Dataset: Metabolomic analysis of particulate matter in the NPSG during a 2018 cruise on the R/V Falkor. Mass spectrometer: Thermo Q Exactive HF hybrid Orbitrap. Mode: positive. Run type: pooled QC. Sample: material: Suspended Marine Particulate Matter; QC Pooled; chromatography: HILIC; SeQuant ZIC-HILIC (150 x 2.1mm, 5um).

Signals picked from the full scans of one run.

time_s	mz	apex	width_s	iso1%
1216	105.043	7.1e5	24	-
1216	465.846	5.0e5	67	-
1216	272.970	4.7e5	53	-
1216	372.894	4.4e5	47	-
1220	120.973	2.5e6	44	-
1220	83.061	1.4e6	13	-
1222	530.815	1.4e6	45	-
1222	424.852	7.9e5	49	-
1223	464.845	2.9e6	75	-
1223	398.873	2.6e6	72	-
1223	122.097	1.6e6	60	-
1223	118.087	1.3e6	7	10
1223	360.877	6.1e5	66	-
1226	414.850	4.1e5	72	-
1226	74.097	1.3e6	44	-
1229	62.061	1.9e6	14	-
1229	504.837	5.2e5	72	23
1232	676.774	5.1e5	77	27
1236	60.045	2.0e6	40	10
1240	105.043	1.2e6	27	-
1241	118.087	1.5e6	39	9
1241	570.810	1.3e6	72	-
1241	374.858	9.2e5	63	-
1241	480.821	4.3e5	47	-
1241	312.892	7.2e5	39	-
1243	144.928	8.4e6	61	-
1243	356.856	1.9e6	52	-
1243	396.849	1.4e6	52	-
1243	334.874	1.2e6	49	-
1244	78.956	1.2e6	59	-
1244	146.926	7.1e5	42	-
1249	250.892	3.8e6	53	-
1249	184.920	1.5e6	57	-
1249	648.822	6.5e5	40	-
1249	418.857	6.5e5	51	-
1250	290.884	3.1e6	55	-
1250	732.804	6.0e5	28	-
1250	502.839	5.4e5	59	-
1250	586.821	5.0e5	38	-
1250	626.840	4.3e5	38	-
1250	102.034	4.3e5	12	-
1250	94.546	4.0e5	20	-
1252	396.875	6.8e5	43	-
1253	130.958	2.2e6	54	-
1253	568.785	5.3e5	53	-
1253	502.814	5.2e5	58	-
1253	440.839	4.3e5	40	-
1254	564.840	7.1e5	40	-
1254	480.858	6.4e5	43	-
1254	710.822	4.5e5	44	-
1255	724.817	4.2e5	27	-
1256	62.061	1.7e6	24	-
1256	542.858	8.6e5	50	-
1256	808.799	5.0e5	23	-
1256	735.807	4.3e5	24	-
1258	777.799	4.0e5	57	-
1259	462.821	9.0e5	60	-
1261	816.786	4.6e5	35	-
1264	850.790	4.5e5	44	-
1269	354.895	1.8e6	70	-
1269	656.802	6.0e5	40	-
1270	94.546	4.9e5	15	-
1271	169.950	6.7e5	80	-
1271	550.870	5.1e5	49	-
1272	105.043	2.3e6	19	-
1272	381.878	9.5e5	68	-
1272	297.922	8.0e5	71	-
1272	553.814	5.3e5	44	-
1273	298.923	4.1e5	45	-
1274	466.842	7.3e5	39	-
1275	770.314	6.3e5	39	-
1275	819.789	4.2e5	24	-
1276	826.740	1.1e6	40	-
1276	104.009	8.4e5	50	-
1276	82.027	7.4e5	25	-
1276	739.815	5.7e5	26	-
1276	771.785	5.2e5	34	-
1276	466.888	5.0e5	44	-
1277	884.795	3.6e6	44	-
1277	275.914	2.1e6	74	-
1277	873.805	1.2e6	28	-
1277	864.784	9.8e5	29	-
1277	106.972	7.8e5	64	-
1277	611.869	7.1e5	62	-
1277	706.341	5.1e5	28	65
1277	634.852	4.9e5	39	-
1277	342.898	4.2e5	36	-
1278	747.831	2.0e6	39	-
1278	801.314	7.4e5	31	150
1278	779.834	6.3e5	58	-
1278	770.814	4.3e5	36	-
1279	234.918	1.0e8	80	3
1279	168.946	5.0e7	86	-
1279	676.812	4.3e6	44	11
1279	530.831	3.7e6	43	-
1279	636.795	3.0e6	47	-
1279	760.794	1.7e6	44	-
1279	696.821	1.5e6	43	15
1279	527.887	1.2e6	70	-
1279	764.740	1.2e6	43	14
1279	665.821	1.2e6	29	-
1279	634.820	7.9e5	15	-
1279	717.332	7.2e5	37	-
1279	645.811	6.1e5	20	-
1279	729.794	5.7e5	35	-
1279	790.324	5.0e5	19	-
1279	813.776	4.8e5	24	-
1279	517.865	4.7e5	6	-
1279	497.856	4.1e5	9	-
1279	854.796	4.1e5	18	-
1280	340.882	4.2e7	72	4
1280	380.875	2.4e7	71	-
1280	486.840	9.0e6	61	6
1280	610.866	7.5e6	71	-
1280	592.830	4.5e6	58	9
1280	314.903	4.1e6	73	-
1280	592.803	3.4e6	43	-
1280	698.795	2.7e6	50	-
1280	209.973	6.4e5	74	-
1280	655.834	6.4e5	47	49
1280	561.829	4.9e5	17	-
1280	709.784	4.5e5	26	-
1280	766.808	4.2e5	18	-
1280	274.910	8.1e7	79	-
1280	318.900	2.6e7	79	4
1280	446.847	1.7e7	67	5
1280	402.883	1.6e7	71	5
1280	464.883	1.3e7	71	-
1280	548.866	1.2e7	71	8
1280	632.848	1.1e7	58	-
1280	486.865	1.1e7	71	-
1280	129.957	4.6e6	85	-
1280	442.901	2.9e6	74	9
1280	420.867	2.7e6	58	-
1280	717.834	1.2e6	44	38
1280	844.776	9.9e5	35	-
1280	425.868	7.4e5	34	-
1280	718.802	7.3e5	27	-
1280	687.803	7.2e5	18	-
1280	65.020	6.4e5	36	-
1280	605.793	5.9e5	29	-
1280	748.332	5.4e5	19	-
1280	170.950	4.8e5	71	-
1280	519.838	4.1e5	8	-
1281	570.848	9.0e6	58	8
1281	552.811	7.8e6	57	-
1281	738.812	4.5e6	50	-
1281	614.812	3.5e6	43	7
1281	822.794	3.1e6	42	-
1281	658.775	2.9e6	53	-
1281	720.776	1.9e6	44	-
1281	831.813	1.6e6	28	-
1281	804.759	1.3e6	45	-
1281	276.915	1.3e6	72	-
1281	541.820	9.0e5	11	-
1281	302.905	6.6e5	70	-
1281	854.296	6.0e5	26	-
1281	528.888	5.9e5	58	-
1281	751.775	4.3e5	21	-
1281	855.767	4.3e5	31	-
1281	781.305	4.1e5	24	-
1281	644.340	4.0e5	24	-
1282	208.939	7.1e6	80	2
1282	105.043	3.2e6	18	-
1282	862.813	2.3e6	44	-
1282	791.794	9.2e5	33	-
1282	106.972	8.3e5	10	-
1282	759.323	7.5e5	37	-
1282	812.305	5.8e5	35	85
1283	64.017	2.7e7	36	-
1284	487.869	8.2e5	66	-
1284	320.904	6.4e5	90	-
1285	853.795	2.0e6	41	-
1285	157.084	4.8e5	38	-
1286	465.887	7.6e5	67	-
1286	728.323	6.0e5	26	67
1286	128.577	4.9e5	8	-
1286	823.295	4.3e5	27	-
1287	358.919	4.8e6	79	-
1287	769.813	2.6e6	43	-
1287	643.839	2.0e6	43	12
1287	749.803	1.0e6	28	-
1287	802.782	6.6e5	28	-
1287	105.988	4.7e5	15	-
1287	129.332	4.3e5	6	-
1288	758.822	3.5e6	39	17
1288	685.830	2.5e6	33	17
1288	236.922	1.4e6	81	-
1288	590.857	1.4e6	27	-
1288	623.830	1.0e6	25	-
1288	707.812	9.2e5	43	-
1288	833.785	9.0e5	28	-
1288	698.766	7.9e5	42	-
1288	603.819	6.0e5	43	-
1288	675.341	6.0e5	35	106
1288	740.784	4.7e5	19	-
1288	594.803	4.2e5	14	-
1288	664.350	4.1e5	21	-
1288	526.884	1.5e7	70	-
1288	424.865	1.1e7	71	-
1288	800.813	8.6e6	44	-
1288	508.847	5.6e6	58	8
1288	778.831	5.1e6	58	-
1288	727.821	2.5e6	44	16
1288	811.804	2.4e6	36	-
1288	782.776	1.6e6	42	-
1288	780.802	1.6e6	36	-
1288	742.757	9.5e5	50	-
1288	843.306	8.1e5	22	53
1288	686.331	6.9e5	24	61
1288	398.886	6.6e5	43	-
1288	236.933	6.2e5	13	-
1288	667.794	5.7e5	23	-
1288	382.879	5.6e5	55	-
1288	885.296	4.9e5	21	119
1288	633.350	4.4e5	28	-
1289	128.954	3.9e8	87	-
1289	62.982	5.2e7	78	-
1289	296.918	1.9e7	80	-
1289	380.900	1.6e7	72	5
1289	716.830	1.0e7	58	-
1289	694.849	7.8e6	58	10
1289	654.830	6.8e6	54	-
1289	252.928	6.6e6	74	3
1289	212.936	6.3e6	80	4
1289	842.804	3.1e6	28	14
1289	674.839	3.1e6	43	20
1289	358.893	2.8e6	66	-
1289	130.958	2.8e6	36	-
1289	663.848	2.1e6	38	-
1289	705.840	2.0e6	42	-
1289	789.822	1.6e6	29	21
1289	169.980	1.5e6	72	-
1289	621.857	1.4e6	24	-
1289	612.838	1.2e6	43	-
1289	633.851	1.1e6	43	-
1289	579.866	8.2e5	21	-
1289	317.916	6.6e5	15	-
1289	875.776	6.2e5	28	-
1289	539.848	5.6e5	29	-
1289	528.856	5.5e5	9	-
1289	612.870	4.9e5	24	-
1289	823.796	4.7e5	27	-
1289	94.546	4.4e5	23	-
1289	408.870	4.2e5	43	-
1289	211.952	4.1e5	15	-
1290	601.848	1.7e6	34	-
1290	559.857	8.9e5	33	-
1290	251.944	8.1e5	14	-
1290	581.838	7.6e5	43	-
1290	625.795	5.0e5	45	-
1290	583.811	4.5e5	19	-
1290	550.838	4.0e5	47	-
1290	357.909	4.0e5	12	-
